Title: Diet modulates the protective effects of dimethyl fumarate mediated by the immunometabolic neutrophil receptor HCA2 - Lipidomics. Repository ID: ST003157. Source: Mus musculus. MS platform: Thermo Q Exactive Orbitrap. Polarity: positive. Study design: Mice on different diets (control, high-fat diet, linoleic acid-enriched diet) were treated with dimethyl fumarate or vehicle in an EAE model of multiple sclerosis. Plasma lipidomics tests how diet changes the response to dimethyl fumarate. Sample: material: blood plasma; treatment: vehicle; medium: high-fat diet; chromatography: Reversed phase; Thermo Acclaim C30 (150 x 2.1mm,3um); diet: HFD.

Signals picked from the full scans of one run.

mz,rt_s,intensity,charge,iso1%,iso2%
603.440,1103,3.2e5,1,39,-
645.487,1103,3.0e5,1,60,-
763.602,1103,2.5e5,-,-,-
696.686,1103,2.5e5,-,-,-
1104.857,1103,2.2e5,1,83,40
535.377,1103,2.2e5,-,-,-
1608.278,1103,2.1e5,-,-,-
659.502,1103,2.1e5,1,58,-
718.668,1103,2.0e5,1,57,-
577.424,1103,2.0e5,1,39,-
1469.262,1103,2.0e5,1,113,-
699.534,1103,2.0e5,-,-,-
727.566,1103,1.7e5,1,58,-
938.726,1103,1.7e5,-,-,-
467.315,1103,1.7e5,-,-,-
509.362,1103,1.5e5,-,-,-
986.780,1105,3.9e5,1,74,26
888.708,1105,3.6e5,-,-,-
739.565,1105,1.9e5,1,59,-
893.663,1106,2.9e5,1,41,-
967.820,1108,1.0e6,1,61,25
941.805,1108,3.5e5,1,74,37
991.736,1108,3.1e5,1,70,34
898.723,1108,1.8e5,1,77,-
686.642,1110,1.2e6,1,46,9
990.789,1110,7.9e5,1,66,-
646.650,1110,5.6e5,1,51,-
1012.770,1110,5.1e5,1,72,-
913.690,1110,5.0e5,1,59,-
908.735,1110,4.9e5,1,67,-
1034.753,1110,3.2e5,1,76,-
664.660,1110,3.1e5,1,50,-
1007.816,1110,1.9e5,1,67,47
1102.741,1110,1.7e5,1,67,-
282.279,1110,1.6e5,-,-,-
740.523,1110,1.6e5,-,-,-
687.569,1111,8.3e5,1,49,15
943.736,1111,2.6e5,1,77,-
367.336,1111,1.6e5,-,-,-
822.731,1113,4.1e5,1,61,-
709.553,1113,2.4e5,1,51,-
807.648,1113,2.3e5,1,56,17
802.693,1113,2.2e5,1,59,-
782.739,1113,1.6e5,1,67,-
890.724,1115,6.6e6,1,64,-
895.679,1115,5.8e6,1,65,-
911.653,1115,9.1e5,1,69,-
915.703,1116,9.1e5,1,39,-
910.750,1116,7.6e5,1,64,-
966.758,1116,5.3e5,1,68,-
971.711,1116,5.3e5,1,79,-
988.820,1116,2.7e5,-,-,-
940.740,1116,2.5e5,1,48,-
945.695,1116,2.3e5,1,63,-
989.810,1116,2.0e5,-,-,-
960.766,1118,4.1e5,1,59,-
965.721,1118,3.5e5,1,22,-
743.616,1120,3.0e6,1,50,13
738.661,1120,2.3e6,1,52,16
717.600,1120,1.2e6,1,51,14
1143.369,1120,1.1e6,1,98,65
819.647,1120,9.5e5,-,-,-
712.645,1120,9.4e5,1,49,13
1142.368,1120,9.4e5,-,-,-
893.722,1120,8.8e5,1,57,-
521.456,1120,6.8e5,1,35,-
495.441,1120,2.8e5,-,-,-
993.839,1120,2.0e5,1,66,22
439.378,1120,1.8e5,-,-,-
840.708,1122,8.4e6,1,60,19
845.663,1122,7.9e6,1,56,17
861.637,1122,8.3e5,1,63,23
685.553,1122,7.8e5,1,50,-
1276.354,1122,6.4e5,1,117,-
548.503,1122,3.0e5,1,33,-
914.725,1122,2.9e5,-,-,-
813.687,1122,2.9e5,-,-,-
919.680,1122,2.8e5,1,71,-
823.681,1122,2.3e5,1,57,-
892.793,1122,1.9e5,1,43,-
923.765,1124,9.0e5,1,61,22
897.751,1124,7.9e5,1,52,-
871.737,1124,2.7e5,1,53,-
919.809,1124,2.2e5,-,-,-
701.606,1124,2.0e5,-,-,-
659.594,1124,1.7e5,-,-,-
1016.805,1126,2.9e5,1,69,-
831.626,1126,2.6e5,1,59,-
889.690,1127,5.2e5,1,46,-
863.674,1127,3.4e5,1,50,-
818.807,1127,1.6e5,1,57,-
547.471,1129,6.2e5,1,35,-
884.734,1129,5.6e5,1,64,-
658.646,1129,5.0e5,1,50,-
465.393,1129,1.6e5,-,-,-
713.582,1129,1.5e5,1,47,-
764.675,1131,8.5e6,1,53,16
769.631,1131,8.3e6,1,55,14
811.621,1131,1.2e6,1,56,21
636.664,1131,1.1e6,1,44,13
